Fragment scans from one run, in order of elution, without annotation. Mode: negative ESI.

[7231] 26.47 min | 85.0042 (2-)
ion at 91.1313, 14
ion at 85.0042, 999
ion at 81.1751, 12
ion at 80.9564, 11
ion at 73.5901, 11
ion at 72.7419, 10
ion at 72.0027, 13
ion at 66.2082, 12
ion at 57.9929, 98
ion at 53.5231, 12

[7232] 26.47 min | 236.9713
ion at 177.9582, 64
ion at 133.9683, 75
ion at 59.0133, 999

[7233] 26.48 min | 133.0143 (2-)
ion at 133.0144, 469
ion at 115.0038, 999
ion at 89.0243, 92
ion at 72.9928, 112
ion at 71.0135, 413

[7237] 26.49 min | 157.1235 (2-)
ion at 157.1236, 999
ion at 142.9083, 17
ion at 139.0766, 78
ion at 119.4460, 17
ion at 113.0971, 67
ion at 113.0609, 26
ion at 111.0814, 18
ion at 97.0659, 82
ion at 75.0085, 39
ion at 59.0133, 32

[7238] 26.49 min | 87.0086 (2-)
ion at 87.0086, 999
ion at 85.2370, 119
ion at 80.9349, 129
ion at 76.0561, 121
ion at 73.0611, 106
ion at 65.6096, 105
ion at 60.9309, 99
ion at 59.3471, 93
ion at 52.5679, 91
ion at 51.4015, 102

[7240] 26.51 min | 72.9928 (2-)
ion at 72.9928, 999
ion at 66.1484, 7
ion at 63.9441, 8
ion at 59.1976, 7
ion at 51.2983, 10
ion at 50.3911, 8

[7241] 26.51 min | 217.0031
ion at 217.0029, 88
ion at 174.9926, 437
ion at 59.0133, 999

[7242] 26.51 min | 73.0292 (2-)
ion at 78.4569, 11
ion at 73.0292, 999
ion at 66.7829, 10
ion at 65.1388, 11
ion at 54.4082, 8
ion at 54.0470, 9
ion at 53.8394, 9
ion at 53.5739, 9
ion at 50.6743, 10

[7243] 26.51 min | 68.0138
ion at 68.0138, 999
ion at 65.9981, 32
ion at 50.0030, 511

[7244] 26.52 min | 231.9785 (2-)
ion at 187.9887, 106
ion at 59.0133, 999

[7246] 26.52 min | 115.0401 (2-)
ion at 115.0401, 580
ion at 97.0296, 132
ion at 73.0404, 54
ion at 71.0499, 999
ion at 71.0135, 178
ion at 59.0133, 151

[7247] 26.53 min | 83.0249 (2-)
ion at 89.0916, 50
ion at 83.0249, 999
ion at 76.9110, 43
ion at 66.9588, 62
ion at 65.0140, 79
ion at 61.5604, 44
ion at 55.4590, 49
ion at 52.9377, 40
ion at 51.5883, 38
ion at 51.5111, 53

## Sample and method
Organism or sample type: Mus musculus
Mass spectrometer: Thermo Exactive Plus Orbitrap
Treatment: LPS
Time: 9 h
Material: bone marrow-derived macrophages
Genotype: wild type
Method: HILIC, negative mode
Sample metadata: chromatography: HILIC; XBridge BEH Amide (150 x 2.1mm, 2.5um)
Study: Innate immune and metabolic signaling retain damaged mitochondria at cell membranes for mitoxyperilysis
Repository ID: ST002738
